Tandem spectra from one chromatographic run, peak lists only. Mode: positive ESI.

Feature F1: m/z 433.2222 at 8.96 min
81.0703 0.49 | 93.0705 0.56 | 95.0861 0.67 | 105.0704 0.62 | 107.0859 0.88 | 109.0651 0.52 | 109.1016 0.53 | 119.0857 0.74 | 121.1014 0.68 | 123.0807 0.57 | 133.1013 0.78 | 135.0803 0.63 | 135.1171 0.46 | 145.1013 0.64 | 149.0959 0.62 | 151.0757 0.46 | 157.1009 0.46 | 159.1170 0.68 | 161.0958 0.55 | 165.0915 0.46 | 173.0959 0.48 | 175.1121 0.56 | 177.0909 0.54 | 184.1334 1.00 | 187.1122 0.56 | 313.1801 0.50 | 355.1908 0.56 | 415.2091 0.65

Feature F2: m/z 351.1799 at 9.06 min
93.0704 0.62 | 95.0860 0.61 | 107.0858 0.78 | 109.0650 0.58 | 109.1015 0.61 | 119.0857 0.67 | 121.1014 0.76 | 133.1012 0.77 | 135.0804 0.61 | 145.1011 0.60 | 149.0960 0.59 | 157.1010 0.71 | 159.1170 0.66 | 171.1167 0.78 | 213.1272 0.68 | 217.1217 0.63 | 231.1380 0.80 | 241.1224 0.73 | 245.1536 0.80 | 259.1328 0.70 | 273.1487 0.90 | 273.1848 0.79 | 291.1596 0.78 | 315.1958 0.64 | 319.1543 0.75 | 333.1695 0.74 | 333.2065 0.90 | 351.1845 1.00

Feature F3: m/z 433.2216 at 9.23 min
81.0704 0.34 | 93.0702 0.34 | 95.0859 0.43 | 105.0702 0.36 | 107.0858 0.66 | 109.0650 0.41 | 109.1015 0.42 | 119.0858 0.58 | 121.1015 0.57 | 123.0808 0.41 | 123.1169 0.31 | 133.1012 0.51 | 135.0808 0.54 | 145.1014 0.44 | 147.1167 0.31 | 149.0964 0.51 | 159.1168 0.41 | 161.0962 0.37 | 163.1115 0.30 | 171.1171 0.31 | 173.0961 0.33 | 175.1116 0.31 | 177.0908 0.35 | 187.1119 0.36 | 355.1911 0.31 | 401.1962 0.32 | 415.2037 0.30 | 433.2278 1.00

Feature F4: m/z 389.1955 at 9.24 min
81.0704 0.18 | 95.0862 0.26 | 107.0860 0.21 | 109.1014 0.17 | 119.0859 0.23 | 121.1012 0.23 | 123.0807 0.18 | 133.1013 0.19 | 135.0806 0.19 | 145.1012 0.18 | 157.1011 0.17 | 159.1168 0.20 | 161.0961 0.19 | 171.1167 0.18 | 173.0964 0.18 | 175.1117 0.18 | 255.1383 0.17 | 269.1537 0.19 | 283.1693 0.19 | 297.1488 0.22 | 311.1642 0.29 | 329.1745 0.23 | 339.1578 0.17 | 357.1688 0.24 | 357.2069 0.16 | 371.1841 0.26 | 371.2226 0.25 | 389.1937 1.00

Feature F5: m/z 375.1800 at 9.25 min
95.0859 0.23 | 105.0702 0.22 | 107.0859 0.23 | 119.0858 0.22 | 121.1013 0.20 | 133.1013 0.24 | 135.0805 0.20 | 145.1011 0.21 | 149.0963 0.21 | 213.1270 0.21 | 227.1430 0.19 | 241.1233 0.20 | 255.1377 0.24 | 269.1543 0.21 | 270.1052 0.20 | 283.1334 0.21 | 283.1696 0.21 | 297.1489 0.33 | 297.1850 0.27 | 315.1593 0.38 | 315.1959 0.19 | 325.1434 0.22 | 325.1805 0.21 | 343.1541 0.33 | 343.1913 0.24 | 357.1691 0.23 | 357.2063 0.30 | 375.1779 1.00

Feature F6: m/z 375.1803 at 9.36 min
81.0705 0.25 | 95.0859 0.25 | 107.0859 0.28 | 119.0858 0.25 | 121.1015 0.27 | 133.1012 0.22 | 135.0805 0.23 | 145.1012 0.27 | 157.1012 0.26 | 159.1169 0.21 | 161.0961 0.24 | 173.0962 0.23 | 213.1273 0.25 | 241.1230 0.21 | 255.1378 0.26 | 269.1538 0.26 | 283.1330 0.28 | 283.1693 0.21 | 297.1486 0.37 | 297.1848 0.25 | 315.1589 0.43 | 315.1956 0.27 | 325.1798 0.22 | 343.1536 0.32 | 343.1915 0.28 | 357.1686 0.24 | 357.2060 0.42 | 375.1779 1.00

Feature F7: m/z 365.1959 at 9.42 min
81.0705 0.56 | 95.0860 0.71 | 107.0859 0.86 | 119.0857 0.78 | 121.1015 0.77 | 123.0807 0.74 | 133.1012 0.79 | 135.0806 0.59 | 145.1015 0.64 | 147.0806 0.56 | 147.1168 0.59 | 149.0963 0.59 | 159.1169 0.57 | 161.0962 0.58 | 171.1167 0.64 | 185.1326 0.61 | 187.1114 0.53 | 213.1277 0.61 | 227.1430 0.63 | 245.1541 0.62 | 255.1382 0.59 | 269.1539 0.54 | 273.1486 0.82 | 287.1643 1.00 | 305.1752 0.61 | 315.1587 0.62 | 333.1697 0.98 | 365.2000 0.83

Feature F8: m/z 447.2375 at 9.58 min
81.0705 0.62 | 93.0704 0.79 | 95.0497 0.64 | 95.0860 0.83 | 105.0704 0.69 | 107.0859 0.95 | 109.0654 0.53 | 109.1016 0.65 | 119.0858 0.73 | 121.1015 1.00 | 123.0806 0.72 | 133.1012 0.71 | 135.0806 0.72 | 135.1169 0.50 | 137.0964 0.48 | 145.1010 0.79 | 147.1171 0.58 | 149.0962 0.73 | 157.1010 0.48 | 159.1167 0.55 | 161.0954 0.61 | 163.0753 0.58 | 171.1170 0.50 | 173.0965 0.51 | 187.1120 0.51 | 199.1118 0.49 | 217.1219 0.62 | 415.2125 0.74

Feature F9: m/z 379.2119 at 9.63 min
81.0704 0.60 | 93.0703 0.68 | 95.0860 0.70 | 107.0859 0.91 | 109.1015 0.70 | 119.0857 0.77 | 121.1014 0.85 | 123.0805 0.61 | 133.1013 0.81 | 135.0806 0.60 | 145.1012 0.67 | 149.0962 0.60 | 159.1170 0.65 | 161.0961 0.52 | 171.1167 0.61 | 173.0963 0.54 | 217.1226 0.62 | 227.1427 0.58 | 241.1583 0.56 | 269.1540 0.56 | 273.1851 0.60 | 283.1692 0.70 | 287.1645 0.79 | 301.1800 1.00 | 319.1906 0.64 | 329.1741 0.85 | 347.1853 0.95 | 361.2033 0.69

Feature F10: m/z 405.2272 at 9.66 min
81.0705 0.34 | 93.0705 0.41 | 95.0861 0.49 | 105.0703 0.33 | 107.0859 0.58 | 109.0649 0.41 | 109.1015 0.45 | 119.0859 0.55 | 121.1014 0.46 | 123.0806 0.29 | 133.1012 0.49 | 135.0805 0.44 | 145.1011 0.44 | 149.0963 0.35 | 157.1011 0.37 | 159.1170 0.43 | 161.0960 0.37 | 171.1166 0.30 | 173.0960 0.36 | 201.1279 0.30 | 239.1433 0.29 | 243.1374 0.30 | 267.1378 0.33 | 327.1960 0.41 | 355.1905 0.32 | 373.2024 0.42 | 387.2151 0.35 | 405.2325 1.00

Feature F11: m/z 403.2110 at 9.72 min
81.0705 0.22 | 93.0703 0.27 | 95.0860 0.32 | 105.0702 0.23 | 107.0859 0.34 | 109.0651 0.20 | 109.1013 0.27 | 119.0859 0.35 | 121.1014 0.38 | 133.1011 0.36 | 135.0805 0.25 | 145.1011 0.24 | 147.1167 0.21 | 149.0963 0.21 | 157.1010 0.29 | 159.1168 0.29 | 161.0961 0.24 | 171.1163 0.22 | 173.0960 0.22 | 187.1118 0.22 | 297.1847 0.21 | 325.1794 0.26 | 343.1904 0.23 | 353.1740 0.20 | 371.1848 0.39 | 385.1964 0.20 | 385.2407 0.33 | 403.2094 1.00

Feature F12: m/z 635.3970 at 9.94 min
81.0707 0.08 | 83.0499 0.06 | 93.0706 0.06 | 95.0498 0.06 | 95.0862 0.08 | 97.0653 0.06 | 105.0705 0.06 | 107.0864 0.08 | 109.0655 0.06 | 109.1020 0.08 | 119.0860 0.08 | 121.0653 0.05 | 121.1017 0.11 | 123.0811 0.09 | 125.0967 0.07 | 133.1018 0.06 | 135.0811 0.05 | 143.0859 0.06 | 145.1017 0.09 | 147.1177 0.07 | 149.0967 0.06 | 161.0962 0.07 | 171.1173 0.05 | 173.1330 0.06 | 175.1128 0.06 | 177.0921 0.05 | 217.1234 0.07 | 635.4034 1.00

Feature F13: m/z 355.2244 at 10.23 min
81.0705 0.23 | 83.0861 0.20 | 93.0704 0.25 | 95.0861 0.33 | 98.9846 0.19 | 107.0860 0.34 | 109.1015 0.30 | 119.0859 0.27 | 121.1016 0.24 | 123.0807 0.19 | 123.1169 0.21 | 133.1015 0.27 | 135.0809 0.22 | 145.1012 0.22 | 149.0961 0.22 | 157.1014 0.26 | 159.1163 0.17 | 161.0962 0.22 | 171.1172 0.22 | 185.1323 0.18 | 197.1324 0.17 | 199.0733 0.54 | 255.1361 0.21 | 281.1538 0.19 | 295.1698 0.35 | 323.1644 0.24 | 337.2162 0.29 | 355.2269 1.00

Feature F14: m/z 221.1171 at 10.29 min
81.0705 0.06 | 93.0705 0.04 | 95.0862 0.06 | 105.0703 0.09 | 107.0858 0.04 | 109.0651 0.03 | 109.1015 0.05 | 119.0858 0.09 | 121.1014 0.05 | 123.1168 0.04 | 133.1013 0.12 | 137.0598 0.12 | 147.0806 0.07 | 147.1169 0.12 | 151.0755 0.03 | 161.0961 1.00 | 161.1324 0.10 | 165.0546 0.58 | 175.1118 0.26 | 175.1482 0.06 | 179.1066 0.47 | 189.0912 0.04 | 193.1217 0.04 | 203.1067 0.24 | 203.1436 0.05 | 203.1797 0.05 | 206.1079 0.03 | 221.1158 0.59

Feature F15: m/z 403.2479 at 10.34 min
81.0705 0.70 | 93.0705 0.63 | 95.0859 0.96 | 105.0704 0.63 | 107.0858 0.87 | 109.0650 0.50 | 109.1015 0.81 | 119.0858 0.73 | 121.1013 0.84 | 123.0807 0.49 | 123.1168 0.46 | 133.1013 1.00 | 135.0806 0.59 | 135.1169 0.52 | 145.1012 0.78 | 147.1167 0.63 | 149.0963 0.52 | 157.1010 0.53 | 159.1170 0.64 | 163.1117 0.51 | 171.1168 0.42 | 173.0959 0.46 | 173.1327 0.49 | 311.2008 0.56 | 325.2162 0.53 | 353.2110 0.53 | 371.2218 0.99 | 385.2362 0.51

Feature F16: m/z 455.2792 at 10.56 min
81.0705 0.50 | 93.0704 0.31 | 95.0860 0.51 | 105.0703 0.31 | 107.0859 0.51 | 109.1016 0.46 | 119.0857 0.48 | 121.1014 0.37 | 123.0807 0.27 | 123.1170 0.31 | 133.1013 0.49 | 135.0807 0.29 | 135.1171 0.30 | 145.1011 0.39 | 147.1166 0.31 | 149.0960 0.26 | 157.1010 0.30 | 159.1170 0.38 | 161.0960 0.31 | 161.1325 0.31 | 163.1120 0.24 | 171.1169 0.22 | 173.1329 0.25 | 175.1121 0.20 | 203.1069 0.28 | 423.2562 0.23 | 437.2642 0.34 | 455.2827 1.00

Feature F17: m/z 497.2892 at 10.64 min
81.0705 0.29 | 93.0705 0.28 | 95.0860 0.41 | 105.0703 0.18 | 107.0860 0.34 | 109.1015 0.36 | 119.0858 0.34 | 121.1014 0.40 | 123.0807 0.25 | 123.1175 0.21 | 131.0854 0.22 | 133.1011 0.27 | 135.1169 0.25 | 137.0961 0.17 | 137.1325 0.18 | 145.1012 0.22 | 147.1166 0.28 | 149.0963 0.21 | 157.1013 0.20 | 159.1166 0.25 | 161.0963 0.18 | 163.1117 0.17 | 171.1169 0.19 | 173.1328 0.19 | 187.1123 0.17 | 189.1278 0.17 | 201.1277 0.18 | 497.2847 1.00

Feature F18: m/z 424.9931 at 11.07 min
81.0706 0.09 | 93.0703 0.07 | 95.0860 0.10 | 105.0701 0.06 | 107.0858 0.11 | 109.0651 0.05 | 109.1016 0.09 | 119.0857 0.08 | 121.1016 0.09 | 123.0807 0.06 | 123.1175 0.08 | 131.0856 0.05 | 133.1015 0.08 | 135.1169 0.07 | 145.1011 0.06 | 147.1167 0.05 | 149.0962 0.05 | 157.1010 0.08 | 159.1168 0.07 | 161.0958 0.05 | 171.1168 0.06 | 173.0962 0.06 | 187.1486 0.06 | 365.2480 0.05 | 379.2989 0.06 | 393.2408 0.09 | 407.3007 0.10 | 424.9935 1.00

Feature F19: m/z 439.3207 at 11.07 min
81.0705 0.07 | 83.0863 0.04 | 93.0701 0.05 | 95.0860 0.12 | 105.0705 0.05 | 107.0859 0.07 | 109.1015 0.16 | 119.0857 0.05 | 121.1016 0.07 | 123.1169 0.06 | 125.0963 0.04 | 133.1014 0.06 | 135.1166 0.05 | 139.0751 0.04 | 145.1013 0.05 | 147.1168 0.05 | 149.1325 0.06 | 151.1481 0.04 | 159.1169 0.05 | 167.1430 0.05 | 195.1384 0.06 | 213.1272 0.04 | 243.1387 0.04 | 297.1852 0.20 | 327.1952 0.06 | 353.2476 1.00 | 407.2590 0.06 | 439.3271 0.52

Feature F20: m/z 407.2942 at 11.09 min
81.0706 0.24 | 83.0861 0.14 | 91.0548 0.10 | 93.0703 0.21 | 95.0860 0.34 | 105.0702 0.14 | 107.0861 0.29 | 109.1016 0.25 | 119.0858 0.14 | 121.1014 0.21 | 123.1173 0.15 | 133.1010 0.24 | 135.0807 0.11 | 135.1171 0.14 | 145.1015 0.16 | 157.1013 0.11 | 159.1173 0.15 | 173.0966 0.22 | 191.1065 0.11 | 199.1115 0.34 | 209.1332 0.11 | 211.1129 0.11 | 237.1270 0.19 | 263.1433 0.12 | 265.1601 0.16 | 281.1549 0.10 | 389.2849 0.30 | 407.2991 1.00

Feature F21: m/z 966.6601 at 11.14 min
184.1698 0.03 | 199.1443 0.03 | 212.1646 0.16 | 311.2329 1.00 | 382.3073 0.05 | 410.3015 0.93 | 509.3701 0.44 | 594.4222 0.29 | 693.4907 0.09 | 778.5453 0.07

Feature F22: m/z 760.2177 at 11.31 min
91.0580 0.51 | 114.0737 0.08 | 149.0449 0.29 | 167.0553 0.39 | 168.0560 0.08 | 221.0848 0.11 | 225.0427 0.22 | 226.0444 0.06 | 239.0948 0.30 | 240.0955 0.08 | 241.0929 0.09 | 281.0511 0.14 | 284.2675 0.09 | 299.0618 1.00 | 300.0630 0.38 | 301.0597 0.51 | 344.9748 0.13 | 346.9748 0.09 | 355.0706 0.11 | 357.0675 0.11 | 359.0283 0.29 | 360.0280 0.12 | 361.0265 0.26 | 415.0374 0.08 | 417.0352 0.13 | 429.0877 0.06 | 431.0856 0.12 | 505.1049 0.06

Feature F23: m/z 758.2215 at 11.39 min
91.0579 0.31 | 114.0737 0.04 | 149.0449 0.19 | 167.0555 0.32 | 221.0845 0.11 | 225.0428 0.20 | 227.0224 0.04 | 239.0949 0.23 | 268.9781 0.02 | 281.0509 0.10 | 283.0305 0.05 | 283.2639 0.03 | 285.0097 0.10 | 299.0617 1.00 | 324.9868 0.02 | 341.0172 0.04 | 342.9978 0.03 | 344.9763 0.14 | 355.0699 0.12 | 359.0283 0.34 | 415.0364 0.13 | 429.0888 0.11 | 503.1108 0.05

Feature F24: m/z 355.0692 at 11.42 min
75.0268 0.03 | 81.0705 0.02 | 91.0579 1.00 | 93.0373 0.05 | 95.0859 0.03 | 105.0702 0.03 | 114.0737 0.15 | 121.1015 0.02 | 133.1014 0.03 | 145.1015 0.02 | 147.1164 0.04 | 149.0963 0.02 | 167.1067 0.03 | 181.1219 0.05 | 187.1486 0.02 | 189.1646 0.04 | 201.1641 0.02 | 266.9991 0.04 | 268.9783 0.29 | 285.0096 0.81 | 303.0202 0.22 | 337.2517 0.05 | 355.0700 0.59

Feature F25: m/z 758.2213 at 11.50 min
91.0579 0.32 | 114.0737 0.04 | 149.0449 0.21 | 167.0555 0.30 | 221.0844 0.11 | 225.0429 0.18 | 227.0225 0.04 | 239.0948 0.23 | 268.9780 0.03 | 281.0508 0.14 | 283.0307 0.05 | 285.0096 0.09 | 299.0617 1.00 | 324.9870 0.02 | 341.0168 0.04 | 342.9977 0.03 | 344.9764 0.15 | 355.0701 0.13 | 359.0285 0.35 | 415.0368 0.14 | 429.0887 0.10 | 503.1072 0.05

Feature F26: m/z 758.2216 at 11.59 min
91.0579 0.35 | 114.0737 0.04 | 149.0449 0.23 | 167.0554 0.33 | 221.0844 0.12 | 225.0428 0.20 | 227.0222 0.05 | 239.0948 0.25 | 268.9785 0.03 | 281.0509 0.16 | 283.0304 0.07 | 285.0097 0.10 | 299.0616 1.00 | 324.9857 0.03 | 341.0173 0.04 | 342.9972 0.04 | 344.9763 0.16 | 355.0699 0.14 | 359.0283 0.39 | 415.0366 0.12 | 429.0885 0.09 | 503.1077 0.05

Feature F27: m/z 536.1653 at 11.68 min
91.0578 0.13 | 149.0448 0.20 | 167.0553 0.26 | 221.0842 0.04 | 223.0634 0.04 | 225.0427 0.05 | 239.0947 0.08 | 281.0507 0.16 | 283.0302 0.07 | 299.0615 1.00 | 344.9761 0.15 | 359.0282 0.09 | 415.0364 0.12 | 503.1073 0.03

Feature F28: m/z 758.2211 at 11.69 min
91.0579 0.34 | 114.0736 0.04 | 149.0449 0.23 | 167.0554 0.33 | 221.0844 0.12 | 225.0429 0.20 | 227.0223 0.05 | 239.0948 0.23 | 268.9782 0.03 | 281.0508 0.16 | 283.0303 0.06 | 285.0097 0.09 | 299.0616 1.00 | 324.9862 0.03 | 341.0175 0.05 | 342.9973 0.04 | 344.9763 0.16 | 355.0698 0.13 | 359.0283 0.37 | 415.0366 0.12 | 429.0886 0.10 | 503.1072 0.05

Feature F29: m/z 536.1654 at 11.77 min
91.0579 0.12 | 149.0449 0.19 | 167.0554 0.26 | 221.0843 0.04 | 223.0636 0.04 | 225.0427 0.06 | 239.0948 0.07 | 281.0508 0.15 | 283.0303 0.07 | 299.0616 1.00 | 344.9763 0.15 | 359.0283 0.09 | 415.0366 0.12 | 503.1071 0.03

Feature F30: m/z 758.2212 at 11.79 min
91.0579 0.34 | 114.0736 0.05 | 149.0449 0.25 | 167.0555 0.32 | 221.0844 0.11 | 225.0429 0.20 | 227.0221 0.05 | 239.0949 0.24 | 268.9781 0.02 | 281.0509 0.15 | 283.0304 0.06 | 285.0097 0.09 | 299.0617 1.00 | 324.9861 0.03 | 341.0174 0.05 | 342.9968 0.04 | 344.9764 0.15 | 355.0698 0.13 | 359.0284 0.35 | 415.0367 0.13 | 429.0889 0.11 | 503.1076 0.05

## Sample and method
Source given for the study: environmental samples
Acquired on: Q Exactive
Preparation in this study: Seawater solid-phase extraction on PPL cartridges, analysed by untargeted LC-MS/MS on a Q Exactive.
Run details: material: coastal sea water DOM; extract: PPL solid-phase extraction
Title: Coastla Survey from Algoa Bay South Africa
